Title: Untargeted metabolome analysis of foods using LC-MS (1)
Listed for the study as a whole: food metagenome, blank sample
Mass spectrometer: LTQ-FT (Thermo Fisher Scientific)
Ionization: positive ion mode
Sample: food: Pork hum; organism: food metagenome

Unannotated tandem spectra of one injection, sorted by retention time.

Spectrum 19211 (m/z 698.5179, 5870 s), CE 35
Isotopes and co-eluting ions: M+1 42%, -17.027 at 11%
266.8737 / 70; 286.1117 / 27; 298.3053 / 33; 347.3748 / 74; 387.1996 / 45
426.3950 / 23; 467.4542 / 26; 536.1659 / 29; 546.4883 / 75; 627.5036 / 24
636.8696 / 57; 645.4988 / 100; 680.2213 / 93; 681.4373 / 92

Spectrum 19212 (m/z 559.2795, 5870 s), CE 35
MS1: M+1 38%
277.3082 / 8; 282.1309 / 4; 295.2550 / 4; 317.2166 / 3; 369.1205 / 3
382.9789 / 4; 419.0939 / 3; 489.1141 / 100; 502.3630 / 7; 513.4416 / 7
515.1138 / 6; 521.5104 / 3; 540.5873 / 18; 541.5264 / 15

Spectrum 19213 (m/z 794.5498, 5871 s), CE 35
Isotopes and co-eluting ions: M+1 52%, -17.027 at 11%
256.0563 / 12; 371.3232 / 32; 458.8285 / 81; 505.2114 / 26; 513.1275 / 28
525.6663 / 46; 528.1740 / 26; 545.5532 / 72; 627.6750 / 70; 628.9933 / 62
645.7390 / 36; 775.8845 / 100; 776.6229 / 52

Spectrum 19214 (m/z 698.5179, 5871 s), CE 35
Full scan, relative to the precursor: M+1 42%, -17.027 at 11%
405.1986 / 38; 421.1937 / 30; 424.4556 / 10; 432.4316 / 15; 434.3251 / 18
461.2228 / 15; 506.2698 / 21; 532.7083 / 8; 561.5200 / 13; 563.5333 / 7
619.8672 / 39; 643.8138 / 35; 655.7905 / 8; 671.0004 / 100

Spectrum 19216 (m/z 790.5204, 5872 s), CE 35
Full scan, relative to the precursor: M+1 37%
491.3907 / 4; 531.4534 / 12; 595.7583 / 2; 613.5019 / 13; 614.5292 / 17
631.4974 / 20; 632.4255 / 27; 649.3293 / 6; 654.4532 / 48; 672.4598 / 26
736.5479 / 15; 754.3715 / 66; 772.3647 / 100; 773.3690 / 2

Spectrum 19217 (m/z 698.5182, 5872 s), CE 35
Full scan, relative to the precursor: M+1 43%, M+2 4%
311.2470 / 36; 323.3184 / 25; 387.4369 / 25; 496.9880 / 19; 561.4276 / 22
599.5573 / 22; 612.5189 / 24; 613.5379 / 21; 626.5941 / 21; 627.6602 / 25
645.4261 / 60; 663.2927 / 22; 680.5283 / 100; 681.7974 / 34

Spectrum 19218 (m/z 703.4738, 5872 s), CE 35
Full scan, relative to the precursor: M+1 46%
251.1337 / 19; 353.3327 / 57; 389.3192 / 16; 391.3518 / 18; 412.0092 / 17
441.2887 / 19; 545.4128 / 100; 546.5043 / 26; 563.2833 / 17; 585.5724 / 23
591.7253 / 16; 603.5217 / 77; 685.6982 / 73; 686.6734 / 29

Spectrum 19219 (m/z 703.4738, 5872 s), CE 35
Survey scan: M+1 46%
317.2071 / 76; 353.2230 / 55; 354.4112 / 35; 374.4007 / 21; 407.2163 / 52
409.2370 / 100; 410.1891 / 33; 545.4391 / 54; 546.5080 / 23; 547.5781 / 42
575.3919 / 49; 603.4286 / 83; 604.6747 / 65; 685.9655 / 56

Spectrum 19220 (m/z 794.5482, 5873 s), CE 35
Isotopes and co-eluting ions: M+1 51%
290.2793 / 28; 334.9853 / 37; 341.1826 / 59; 481.5395 / 54; 505.1500 / 32
545.4365 / 100; 627.4637 / 100; 637.3791 / 55; 645.5367 / 72; 692.9886 / 51
694.5638 / 35; 758.3047 / 40; 775.8013 / 46; 776.4299 / 89

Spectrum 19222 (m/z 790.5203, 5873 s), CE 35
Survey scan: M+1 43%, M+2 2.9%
491.4162 / 7; 531.4006 / 9; 595.4931 / 2; 613.5616 / 14; 614.5256 / 18
631.4186 / 12; 632.2991 / 43; 649.1529 / 2; 654.5240 / 55; 672.3165 / 32
736.4246 / 15; 754.4123 / 98; 772.4222 / 100; 773.3866 / 3

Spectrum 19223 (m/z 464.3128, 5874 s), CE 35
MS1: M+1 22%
310.3600 / 29; 446.3360 / 100

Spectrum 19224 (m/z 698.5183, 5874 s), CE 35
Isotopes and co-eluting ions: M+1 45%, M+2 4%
311.1916 / 23; 434.4631 / 20; 512.5638 / 39; 523.5131 / 32; 529.4495 / 33
545.5933 / 36; 569.2653 / 32; 585.7620 / 37; 586.5005 / 20; 613.7999 / 32
615.5833 / 28; 624.4187 / 24; 680.6125 / 100; 681.5661 / 18

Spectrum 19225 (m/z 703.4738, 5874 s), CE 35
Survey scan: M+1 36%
317.2680 / 53; 335.2439 / 15; 351.3376 / 20; 373.2111 / 21; 391.3688 / 17
407.3746 / 43; 409.2418 / 73; 545.3922 / 89; 576.5109 / 12; 603.4702 / 51
604.5203 / 19; 684.7359 / 23; 685.5254 / 100; 686.7302 / 28

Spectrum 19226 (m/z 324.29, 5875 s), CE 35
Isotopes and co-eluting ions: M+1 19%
149.1086 / 2; 212.0060 / 4; 214.2667 / 3; 226.2681 / 4; 228.0954 / 3
245.1981 / 16; 254.2086 / 2; 263.2898 / 16; 265.3145 / 3; 268.1738 / 100
306.2921 / 39

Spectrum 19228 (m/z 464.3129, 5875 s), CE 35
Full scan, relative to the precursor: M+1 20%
310.3325 / 30; 446.3472 / 100

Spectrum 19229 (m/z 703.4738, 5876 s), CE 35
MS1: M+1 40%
317.3026 / 17; 335.2546 / 21; 353.3762 / 56; 373.3757 / 33; 391.2531 / 16
409.3041 / 95; 463.5382 / 13; 545.4824 / 56; 546.6130 / 18; 603.4380 / 60
604.4759 / 34; 684.8786 / 31; 685.5673 / 100; 686.3804 / 16

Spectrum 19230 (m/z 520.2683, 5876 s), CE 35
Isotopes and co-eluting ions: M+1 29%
209.1626 / 2; 293.1349 / 3; 369.1974 / 11; 383.1681 / 6; 489.1130 / 100
501.7285 / 3; 502.4672 / 12

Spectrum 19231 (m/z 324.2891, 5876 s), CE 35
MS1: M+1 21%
179.1991 / 2; 189.1938 / 2; 196.8972 / 2; 212.1506 / 2; 217.1715 / 2
228.1353 / 4; 263.2797 / 18; 268.2120 / 100; 307.3178 / 59

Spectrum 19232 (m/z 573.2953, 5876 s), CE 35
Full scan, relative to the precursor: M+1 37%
213.1580 / 7; 265.1139 / 3; 292.9207 / 10; 323.0831 / 3; 368.9586 / 5
383.1486 / 10; 489.1951 / 100; 537.3581 / 7; 553.8486 / 2; 555.2704 / 14
555.8959 / 8

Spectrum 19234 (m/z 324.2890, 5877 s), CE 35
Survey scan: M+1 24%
200.0369 / 3; 212.0242 / 4; 242.0684 / 3; 245.2889 / 28; 254.3150 / 3
263.2114 / 22; 268.2142 / 100; 306.3488 / 57; 307.3225 / 54

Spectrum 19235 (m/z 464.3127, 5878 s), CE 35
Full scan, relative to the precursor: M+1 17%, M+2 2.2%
292.3416 / 4; 446.3526 / 100

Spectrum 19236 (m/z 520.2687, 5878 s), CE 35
224.8145 / 2; 262.9749 / 3; 292.9390 / 3; 369.0770 / 9; 488.5742 / 11
489.2957 / 100; 502.5143 / 22

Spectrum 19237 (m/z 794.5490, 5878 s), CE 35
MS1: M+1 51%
267.1034 / 21; 449.1107 / 48; 505.3576 / 37; 545.3751 / 79; 565.2729 / 14
627.4668 / 43; 645.4849 / 38; 652.6062 / 16; 653.3445 / 19; 697.4342 / 21
756.8514 / 16; 758.4034 / 16; 775.6895 / 15; 776.3939 / 100

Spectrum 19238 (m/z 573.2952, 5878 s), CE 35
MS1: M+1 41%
369.0891 / 6; 383.2362 / 4; 395.2535 / 4; 429.2524 / 3; 487.6619 / 3
489.1568 / 100; 491.3884 / 3; 531.4910 / 2; 535.2589 / 2; 537.7463 / 3
554.4117 / 18; 555.5009 / 14

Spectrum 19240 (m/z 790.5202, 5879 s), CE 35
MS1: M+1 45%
614.0182 / 9; 614.6829 / 9; 615.4064 / 18; 632.3561 / 38; 633.4621 / 11
654.4033 / 22; 655.4158 / 37; 672.3733 / 19; 673.2659 / 17; 737.3770 / 10
754.4626 / 24; 755.5165 / 58; 772.3429 / 30; 773.4005 / 100

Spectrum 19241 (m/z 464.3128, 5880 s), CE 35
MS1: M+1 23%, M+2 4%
405.4387 / 2; 423.2880 / 31; 447.4717 / 35; 448.3068 / 100

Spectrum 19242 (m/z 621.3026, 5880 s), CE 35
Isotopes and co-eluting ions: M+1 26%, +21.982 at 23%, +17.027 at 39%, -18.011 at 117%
277.3299 / 8; 278.3057 / 7; 283.3260 / 25; 361.2676 / 15; 378.3270 / 11
385.1453 / 7; 440.4327 / 10; 479.2475 / 18; 504.5074 / 9; 522.3701 / 8
535.6929 / 10; 563.6618 / 9; 602.2621 / 24; 603.2820 / 100

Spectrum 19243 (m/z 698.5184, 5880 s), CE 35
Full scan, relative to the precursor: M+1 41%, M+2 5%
332.1837 / 36; 373.2535 / 14; 387.3754 / 26; 500.5093 / 14; 533.7347 / 19
537.4927 / 73; 585.7027 / 31; 613.2632 / 22; 619.4170 / 26; 632.6609 / 35
635.8840 / 38; 641.6201 / 18; 681.3835 / 100; 685.0755 / 38

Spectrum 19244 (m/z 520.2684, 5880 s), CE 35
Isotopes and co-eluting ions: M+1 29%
369.0140 / 5; 383.2918 / 11; 408.1238 / 5; 459.3115 / 10; 489.2314 / 100
502.4521 / 55

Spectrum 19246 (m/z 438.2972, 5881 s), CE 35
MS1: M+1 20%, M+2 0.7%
266.3016 / 4; 284.3172 / 27; 395.1094 / 3; 420.3156 / 100

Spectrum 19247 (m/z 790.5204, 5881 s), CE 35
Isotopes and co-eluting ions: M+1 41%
614.6208 / 27; 615.5188 / 17; 631.7668 / 15; 632.4180 / 55; 633.3821 / 17
654.4785 / 37; 655.4476 / 50; 672.1891 / 20; 673.2686 / 26; 737.3102 / 11
754.4947 / 52; 755.4929 / 67; 772.3629 / 63; 773.4612 / 100

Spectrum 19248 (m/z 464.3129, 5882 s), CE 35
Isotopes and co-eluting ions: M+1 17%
172.9978 / 2; 311.3743 / 4; 312.2765 / 4; 405.3040 / 2; 423.2416 / 37
435.3820 / 3; 448.4165 / 100

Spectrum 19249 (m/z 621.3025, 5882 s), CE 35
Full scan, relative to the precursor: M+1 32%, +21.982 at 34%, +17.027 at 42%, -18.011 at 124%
177.0858 / 5; 224.8705 / 6; 269.2569 / 30; 280.2410 / 5; 390.4484 / 13
415.3842 / 9; 460.3975 / 13; 487.7104 / 10; 544.1504 / 5; 565.4398 / 24
567.4506 / 6; 571.6650 / 7; 587.1276 / 10; 603.2817 / 100

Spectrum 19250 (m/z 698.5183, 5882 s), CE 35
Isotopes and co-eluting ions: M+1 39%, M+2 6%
221.1093 / 34; 244.8014 / 22; 287.1058 / 26; 321.2239 / 20; 331.1929 / 24
373.2396 / 48; 405.8241 / 28; 485.5059 / 58; 617.8889 / 30; 629.7040 / 31
641.6905 / 21; 644.6011 / 21; 664.0037 / 100; 681.3524 / 90

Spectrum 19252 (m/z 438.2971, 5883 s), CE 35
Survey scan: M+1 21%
266.3501 / 4; 284.4268 / 26; 395.2029 / 3; 420.3304 / 100

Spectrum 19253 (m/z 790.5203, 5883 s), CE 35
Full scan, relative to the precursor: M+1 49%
532.5014 / 5; 614.5867 / 23; 632.3300 / 34; 633.2679 / 25; 654.4885 / 29
655.4799 / 46; 672.5068 / 17; 673.3073 / 20; 736.6378 / 5; 737.6449 / 5
754.2747 / 17; 755.3978 / 79; 772.4504 / 26; 773.4889 / 100

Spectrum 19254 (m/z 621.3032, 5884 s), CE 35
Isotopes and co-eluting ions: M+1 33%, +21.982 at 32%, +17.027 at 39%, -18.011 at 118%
228.1878 / 8; 269.1083 / 9; 402.2250 / 12; 421.7297 / 9; 479.5636 / 14
490.1475 / 9; 517.3932 / 9; 523.7655 / 10; 533.3995 / 13; 543.2717 / 10
575.4140 / 15; 586.3112 / 10; 595.2297 / 18; 603.2038 / 100

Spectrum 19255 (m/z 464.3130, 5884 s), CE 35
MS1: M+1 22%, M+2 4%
423.2461 / 45; 448.3347 / 100

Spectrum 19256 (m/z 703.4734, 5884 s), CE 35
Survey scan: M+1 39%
317.2117 / 33; 353.3499 / 50; 354.2016 / 29; 367.2169 / 36; 373.2774 / 32
407.4066 / 29; 409.3817 / 100; 545.5001 / 50; 546.4785 / 37; 594.4646 / 28
603.5917 / 45; 633.6752 / 28; 685.6374 / 65; 686.5467 / 74

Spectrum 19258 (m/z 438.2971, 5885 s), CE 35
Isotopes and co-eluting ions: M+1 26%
284.3221 / 30; 395.0562 / 4; 420.3125 / 100

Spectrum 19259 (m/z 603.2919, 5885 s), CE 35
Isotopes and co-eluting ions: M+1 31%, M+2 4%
269.2948 / 100; 317.1476 / 35; 361.4393 / 93; 377.4182 / 10; 441.1369 / 14
449.2910 / 5; 462.2494 / 5; 493.5140 / 10; 534.9443 / 10; 546.6851 / 5
553.4704 / 12; 567.5301 / 7; 585.4010 / 46; 586.7703 / 4

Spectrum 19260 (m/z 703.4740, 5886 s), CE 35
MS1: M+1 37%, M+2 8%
335.3383 / 24; 336.1940 / 15; 353.4328 / 100; 375.2597 / 28; 391.4580 / 12
393.3437 / 12; 409.2166 / 44; 410.4385 / 24; 546.3304 / 20; 576.1920 / 20
604.8018 / 18; 605.5659 / 15; 687.1666 / 85; 687.8135 / 12

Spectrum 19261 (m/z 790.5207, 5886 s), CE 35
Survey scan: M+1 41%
320.9825 / 39; 407.3004 / 14; 633.4846 / 19; 651.2785 / 15; 655.9289 / 12
656.6453 / 28; 673.2362 / 14; 688.7622 / 16; 754.5128 / 33; 755.2600 / 29
756.4883 / 25; 760.3144 / 15; 773.7136 / 38; 774.5042 / 100

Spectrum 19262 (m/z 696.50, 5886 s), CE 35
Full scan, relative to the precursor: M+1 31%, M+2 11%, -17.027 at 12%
411.7019 / 40; 471.2609 / 29; 513.7074 / 50; 543.3854 / 41; 566.1006 / 51
583.3314 / 66; 595.3858 / 29; 610.1575 / 38; 642.6166 / 32; 643.7546 / 100
645.9085 / 33; 665.3842 / 95; 678.1391 / 95; 679.3799 / 46

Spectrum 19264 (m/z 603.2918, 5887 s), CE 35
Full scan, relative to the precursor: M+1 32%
188.9731 / 6; 259.2180 / 5; 269.2479 / 37; 285.2029 / 6; 287.2329 / 36
317.0479 / 12; 334.9059 / 6; 343.0811 / 5; 361.3546 / 100; 441.1573 / 8
449.4208 / 5; 539.1436 / 5; 567.0334 / 5; 585.2666 / 46

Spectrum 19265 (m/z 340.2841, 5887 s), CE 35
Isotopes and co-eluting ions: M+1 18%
126.9999 / 6; 149.0582 / 3; 161.0544 / 7; 165.0799 / 6; 175.0526 / 8
179.0691 / 12; 181.0351 / 4; 203.1108 / 6; 245.2105 / 28; 263.2344 / 100
304.3703 / 12; 322.3570 / 84; 323.0879 / 3; 325.0897 / 8

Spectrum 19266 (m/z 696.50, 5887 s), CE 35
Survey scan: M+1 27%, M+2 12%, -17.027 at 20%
298.2209 / 24; 366.3150 / 23; 489.5786 / 26; 507.5865 / 33; 509.8486 / 27
597.5985 / 21; 605.6721 / 28; 607.7747 / 25; 625.2892 / 31; 643.4664 / 25
660.7222 / 35; 665.4250 / 23; 677.6789 / 65; 678.6068 / 100

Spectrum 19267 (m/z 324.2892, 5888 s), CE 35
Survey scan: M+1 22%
151.0113 / 7; 166.0524 / 3; 179.9991 / 5; 199.0638 / 3; 228.9682 / 3
246.2873 / 26; 262.0104 / 4; 263.3316 / 8; 264.2112 / 5; 269.2266 / 37
279.1690 / 4; 280.3081 / 4; 289.2131 / 4; 307.3246 / 100

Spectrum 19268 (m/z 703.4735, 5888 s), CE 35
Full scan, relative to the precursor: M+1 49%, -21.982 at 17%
353.3650 / 81; 373.3579 / 16; 409.3563 / 100; 441.9342 / 26; 546.1690 / 40
547.6253 / 38; 576.4717 / 21; 579.7581 / 18; 603.4118 / 19; 604.8490 / 20
605.5078 / 28; 660.5120 / 20; 687.1479 / 51; 687.9827 / 27

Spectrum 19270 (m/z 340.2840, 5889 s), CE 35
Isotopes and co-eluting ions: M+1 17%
142.0793 / 7; 147.0596 / 9; 150.9917 / 5; 161.1398 / 6; 163.0969 / 7
167.2077 / 5; 221.0469 / 6; 245.2852 / 51; 263.2328 / 100; 280.2390 / 41
298.3694 / 74; 304.2241 / 5; 321.7859 / 6; 322.3916 / 90

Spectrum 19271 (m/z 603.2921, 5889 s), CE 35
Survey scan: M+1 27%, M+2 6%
199.1047 / 5; 202.8283 / 4; 213.2660 / 9; 225.0352 / 4; 269.2636 / 74
287.1631 / 41; 293.1705 / 5; 317.2140 / 31; 335.2666 / 13; 361.4112 / 100
395.0775 / 6; 567.4632 / 7; 584.3076 / 9; 585.2011 / 48

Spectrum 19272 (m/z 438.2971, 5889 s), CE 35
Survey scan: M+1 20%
266.3023 / 3; 284.3174 / 25; 285.3349 / 10; 420.3096 / 100; 421.3048 / 46

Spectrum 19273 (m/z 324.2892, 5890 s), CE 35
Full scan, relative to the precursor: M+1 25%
125.0654 / 4; 161.8912 / 5; 175.0745 / 4; 176.0532 / 4; 215.0391 / 9
229.1691 / 4; 241.1168 / 7; 246.0680 / 46; 263.1432 / 7; 264.3221 / 42
269.2661 / 50; 304.2501 / 4; 306.3616 / 9; 307.3649 / 100

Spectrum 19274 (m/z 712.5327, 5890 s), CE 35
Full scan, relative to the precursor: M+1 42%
349.3601 / 22; 505.3636 / 68; 520.9388 / 15; 523.0539 / 16; 529.4269 / 23
545.4717 / 100; 599.6308 / 18; 627.5179 / 73; 644.9565 / 21; 645.5981 / 90
663.3473 / 17; 669.5399 / 16; 694.4265 / 15; 695.5604 / 18

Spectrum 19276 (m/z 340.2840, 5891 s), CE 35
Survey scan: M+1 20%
147.1151 / 6; 149.0635 / 6; 161.0568 / 7; 163.1817 / 7; 179.0724 / 7
184.0880 / 8; 196.0451 / 6; 245.2969 / 45; 262.2969 / 6; 263.2182 / 93
280.2690 / 39; 298.3243 / 72; 304.2720 / 13; 322.2590 / 100

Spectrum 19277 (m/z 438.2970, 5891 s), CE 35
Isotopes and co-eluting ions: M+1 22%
266.2928 / 4; 284.3280 / 27; 420.3530 / 100; 421.2843 / 34

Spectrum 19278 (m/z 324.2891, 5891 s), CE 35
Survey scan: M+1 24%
123.0385 / 4; 158.9919 / 3; 175.1354 / 3; 197.0806 / 4; 200.1727 / 3
201.2010 / 3; 213.1555 / 3; 246.2963 / 27; 251.1928 / 3; 264.2861 / 10
268.3057 / 16; 269.2885 / 51; 307.2605 / 100; 308.3152 / 63

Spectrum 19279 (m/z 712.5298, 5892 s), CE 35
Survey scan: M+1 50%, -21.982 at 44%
353.3580 / 10; 370.9595 / 8; 494.4041 / 8; 505.5444 / 51; 523.4042 / 20
525.6999 / 11; 544.5196 / 9; 545.4607 / 100; 546.9620 / 10; 563.4124 / 13
613.6413 / 10; 627.4367 / 68; 644.9708 / 13; 645.6365 / 31

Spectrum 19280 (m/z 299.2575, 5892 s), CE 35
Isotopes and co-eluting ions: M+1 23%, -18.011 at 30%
245.2567 / 4; 263.1205 / 9; 264.1146 / 3; 281.1333 / 100

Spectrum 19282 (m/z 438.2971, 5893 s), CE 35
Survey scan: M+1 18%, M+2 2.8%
284.3508 / 17; 396.3297 / 3; 420.3415 / 56; 421.3038 / 100

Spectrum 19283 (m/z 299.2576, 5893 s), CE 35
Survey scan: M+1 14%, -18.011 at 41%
263.2291 / 10; 281.1327 / 100

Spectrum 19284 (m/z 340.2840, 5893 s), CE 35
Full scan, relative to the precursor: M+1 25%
126.9487 / 4; 135.0810 / 4; 148.9744 / 5; 154.9797 / 3; 161.0829 / 9
177.1709 / 3; 181.8463 / 4; 189.2423 / 3; 264.3022 / 47; 280.2174 / 4
281.3340 / 11; 299.3057 / 15; 310.2340 / 3; 323.2994 / 100

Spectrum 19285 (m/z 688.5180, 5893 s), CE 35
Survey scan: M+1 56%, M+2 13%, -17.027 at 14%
301.3342 / 35; 309.1111 / 33; 353.0741 / 35; 463.7085 / 15; 503.6791 / 7
547.1344 / 6; 559.6384 / 26; 565.2597 / 30; 567.4070 / 11; 599.9971 / 11
625.9628 / 9; 670.8290 / 100; 671.5829 / 22; 681.1530 / 11

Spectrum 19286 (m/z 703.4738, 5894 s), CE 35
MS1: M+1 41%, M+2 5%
318.3832 / 21; 335.2795 / 50; 353.0845 / 97; 373.2933 / 25; 393.1838 / 34
409.3274 / 100; 410.3256 / 27; 564.4149 / 23; 587.5775 / 18; 593.4457 / 22
604.5148 / 57; 605.5411 / 29; 686.8474 / 46; 687.6898 / 52

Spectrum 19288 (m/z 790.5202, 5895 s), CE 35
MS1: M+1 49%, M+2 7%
491.4561 / 9; 531.4475 / 4; 613.5098 / 23; 614.4977 / 13; 631.5505 / 19
632.3403 / 25; 654.4508 / 55; 671.7811 / 6; 672.4919 / 30; 736.3095 / 9
754.3062 / 100; 771.7772 / 10; 772.4055 / 95; 773.5031 / 4

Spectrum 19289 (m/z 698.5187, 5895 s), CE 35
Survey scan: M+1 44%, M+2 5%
347.2716 / 31; 399.2667 / 42; 505.4915 / 32; 598.5069 / 33; 624.7411 / 36
626.6027 / 26; 627.5681 / 51; 631.6356 / 61; 634.1831 / 31; 662.4119 / 32
663.7224 / 58; 667.4371 / 29; 679.4984 / 35; 680.4589 / 100

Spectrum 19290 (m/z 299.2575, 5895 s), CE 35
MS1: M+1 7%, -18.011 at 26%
263.2231 / 11; 281.0801 / 100

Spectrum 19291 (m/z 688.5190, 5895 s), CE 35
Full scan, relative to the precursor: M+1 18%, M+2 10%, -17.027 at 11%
353.1187 / 10; 397.0764 / 3; 415.4892 / 3; 442.5360 / 7; 477.0865 / 6
503.2447 / 10; 547.6978 / 4; 552.3026 / 4; 567.2434 / 15; 579.0502 / 4
583.1851 / 3; 603.5353 / 3; 627.2772 / 5; 671.2628 / 100

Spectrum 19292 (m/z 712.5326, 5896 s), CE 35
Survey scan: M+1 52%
381.3728 / 18; 505.4064 / 83; 521.5017 / 15; 523.1205 / 42; 527.5469 / 20
545.3945 / 100; 606.3559 / 19; 627.5877 / 64; 645.0317 / 50; 645.7165 / 46
668.0761 / 16; 676.0815 / 16; 681.4178 / 16; 694.6644 / 30

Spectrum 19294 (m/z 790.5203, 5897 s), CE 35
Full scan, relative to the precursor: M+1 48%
491.4199 / 4; 512.2720 / 3; 531.3975 / 6; 613.5417 / 9; 614.5628 / 14
631.5164 / 10; 632.3464 / 25; 649.0117 / 4; 654.5577 / 45; 672.3458 / 26
736.3628 / 15; 754.3785 / 80; 772.3796 / 100; 773.4663 / 3

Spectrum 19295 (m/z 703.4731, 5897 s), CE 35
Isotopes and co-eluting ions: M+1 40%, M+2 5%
317.3447 / 38; 335.2363 / 22; 351.4006 / 45; 353.3096 / 33; 373.4402 / 32
391.2861 / 33; 407.2877 / 39; 409.4446 / 70; 545.5242 / 32; 589.4555 / 19
603.5607 / 45; 684.8406 / 45; 685.4628 / 100; 686.4175 / 40

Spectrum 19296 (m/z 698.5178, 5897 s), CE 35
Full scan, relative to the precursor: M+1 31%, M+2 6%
304.2214 / 41; 373.2515 / 36; 389.0505 / 26; 403.1158 / 51; 435.3896 / 29
441.3262 / 9; 505.4747 / 62; 519.3436 / 12; 536.1553 / 35; 589.4509 / 9
607.3367 / 24; 616.6417 / 68; 626.4126 / 20; 663.4421 / 100

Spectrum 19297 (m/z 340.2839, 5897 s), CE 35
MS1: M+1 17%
160.9572 / 5; 162.1042 / 5; 175.1978 / 8; 180.0749 / 5; 189.1648 / 5
190.0393 / 5; 245.2345 / 35; 246.3124 / 22; 263.2226 / 65; 264.2932 / 49
298.3242 / 42; 304.3518 / 8; 322.2581 / 59; 323.2673 / 100

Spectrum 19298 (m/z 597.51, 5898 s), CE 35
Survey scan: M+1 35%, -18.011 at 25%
177.2293 / 6; 281.2570 / 87; 299.0184 / 18; 317.0118 / 55; 328.3236 / 9
397.0154 / 15; 423.2750 / 11; 503.0609 / 37; 508.1470 / 8; 521.7250 / 14
543.4004 / 18; 561.9628 / 37; 578.8439 / 38; 579.5283 / 100

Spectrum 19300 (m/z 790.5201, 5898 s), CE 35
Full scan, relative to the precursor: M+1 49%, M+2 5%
531.5841 / 8; 613.5107 / 14; 614.5916 / 28; 631.6694 / 18; 632.4043 / 22
649.6016 / 3; 654.4538 / 44; 672.2601 / 33; 736.4869 / 9; 754.4420 / 87
771.6332 / 8; 772.4316 / 100

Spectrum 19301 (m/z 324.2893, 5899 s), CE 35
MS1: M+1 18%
158.1501 / 3; 160.9460 / 3; 186.1212 / 5; 200.2001 / 3; 203.1702 / 3
212.1175 / 6; 240.2045 / 5; 242.2033 / 3; 245.2680 / 25; 263.2528 / 28
268.2780 / 100; 306.3304 / 54; 307.3548 / 55

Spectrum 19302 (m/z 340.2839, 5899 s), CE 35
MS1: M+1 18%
147.1623 / 8; 161.0695 / 9; 245.1775 / 47; 246.3108 / 27; 263.2025 / 98
264.2175 / 59; 280.2571 / 48; 281.2634 / 21; 298.3643 / 73; 299.3405 / 32
304.2324 / 16; 305.2046 / 9; 322.2797 / 100; 323.3368 / 81

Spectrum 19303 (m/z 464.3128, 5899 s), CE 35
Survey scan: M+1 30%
446.2980 / 100

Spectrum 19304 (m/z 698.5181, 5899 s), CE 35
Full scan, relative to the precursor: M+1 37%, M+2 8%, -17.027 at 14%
277.1195 / 8; 344.3002 / 11; 400.6707 / 9; 430.3111 / 12; 473.3157 / 10
491.7864 / 9; 505.3769 / 16; 535.7822 / 10; 643.5621 / 10; 645.3309 / 13
652.6558 / 15; 679.3592 / 19; 680.4128 / 100; 681.2116 / 14

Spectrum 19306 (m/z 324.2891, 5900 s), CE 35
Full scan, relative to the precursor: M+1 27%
172.0337 / 4; 179.1693 / 4; 211.9953 / 4; 240.2353 / 6; 254.1541 / 4
263.2624 / 24; 268.1418 / 100; 306.2756 / 53

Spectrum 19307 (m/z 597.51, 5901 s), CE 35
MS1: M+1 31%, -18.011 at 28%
245.1664 / 23; 263.2141 / 33; 298.9287 / 46; 314.7990 / 10; 397.4125 / 11
423.4502 / 11; 518.9952 / 13; 519.8365 / 11; 543.2838 / 10; 553.2050 / 13
556.3141 / 10; 561.5239 / 17; 567.1657 / 17; 579.3408 / 100

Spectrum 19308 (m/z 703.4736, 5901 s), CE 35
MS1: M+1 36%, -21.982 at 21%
317.1747 / 48; 335.1035 / 18; 353.4073 / 41; 373.3479 / 39; 391.2556 / 27
409.3958 / 100; 545.4164 / 40; 563.5148 / 39; 574.0157 / 24; 589.7614 / 39
603.3773 / 63; 684.9572 / 45; 685.6031 / 94; 686.3895 / 73

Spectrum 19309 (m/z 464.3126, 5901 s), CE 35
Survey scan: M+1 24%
310.3680 / 31; 446.3365 / 100

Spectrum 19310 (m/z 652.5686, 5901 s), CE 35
361.4365 / 5; 372.3628 / 20; 466.4728 / 5; 478.5446 / 5; 508.5116 / 5
525.5999 / 4; 557.6685 / 6; 575.6122 / 69; 576.4448 / 5; 593.2017 / 18
603.3568 / 23; 610.4919 / 13; 634.6047 / 100; 635.6556 / 9

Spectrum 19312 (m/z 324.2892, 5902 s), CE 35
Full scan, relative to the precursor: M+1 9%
172.0695 / 2; 189.0366 / 2; 212.0800 / 2; 228.2442 / 2; 245.2444 / 21
263.2708 / 10; 268.1336 / 100; 282.7963 / 2; 306.3244 / 43; 307.3761 / 38
309.3297 / 2

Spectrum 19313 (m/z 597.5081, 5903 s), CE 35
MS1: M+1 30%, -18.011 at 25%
193.2423 / 20; 245.1409 / 20; 263.1129 / 30; 281.1836 / 66; 299.0607 / 61
415.1958 / 31; 428.9965 / 20; 541.6896 / 14; 552.7634 / 14; 560.3281 / 21
570.1501 / 17; 576.3365 / 15; 578.8945 / 68; 579.5154 / 100

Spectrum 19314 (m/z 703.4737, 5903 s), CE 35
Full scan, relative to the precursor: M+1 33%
317.3401 / 25; 335.3600 / 39; 353.3130 / 26; 409.3640 / 34; 547.7083 / 19
565.7567 / 18; 575.6328 / 16; 576.9955 / 29; 603.7449 / 33; 611.9875 / 18
672.6948 / 29; 685.3663 / 100; 686.2875 / 44; 693.7812 / 18

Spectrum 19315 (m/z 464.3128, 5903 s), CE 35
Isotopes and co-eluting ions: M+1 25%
446.3073 / 100

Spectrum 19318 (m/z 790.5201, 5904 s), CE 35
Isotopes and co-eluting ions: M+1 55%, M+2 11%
615.4805 / 7; 631.6585 / 8; 632.4507 / 18; 633.3603 / 22; 654.5643 / 16
655.3863 / 33; 672.2266 / 10; 673.4122 / 23; 720.7242 / 6; 736.3911 / 7
753.6391 / 9; 755.3289 / 84; 772.7344 / 19; 773.5287 / 100

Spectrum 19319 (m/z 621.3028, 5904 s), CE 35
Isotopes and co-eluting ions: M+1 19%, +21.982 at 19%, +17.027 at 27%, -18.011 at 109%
268.9940 / 7; 273.2639 / 9; 283.1968 / 11; 293.0367 / 9; 303.2716 / 10
375.4206 / 8; 419.2491 / 10; 434.1670 / 7; 479.6953 / 8; 535.8903 / 7
575.5171 / 14; 584.6948 / 8; 602.5912 / 36; 603.4300 / 100

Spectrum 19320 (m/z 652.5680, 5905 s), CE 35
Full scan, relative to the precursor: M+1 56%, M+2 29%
280.2365 / 5; 323.2407 / 7; 352.2975 / 6; 353.3578 / 3; 354.3926 / 7
372.3969 / 15; 503.1700 / 3; 575.5775 / 85; 584.4003 / 3; 593.2973 / 14
603.3676 / 22; 610.6375 / 21; 616.4798 / 3; 634.5992 / 100
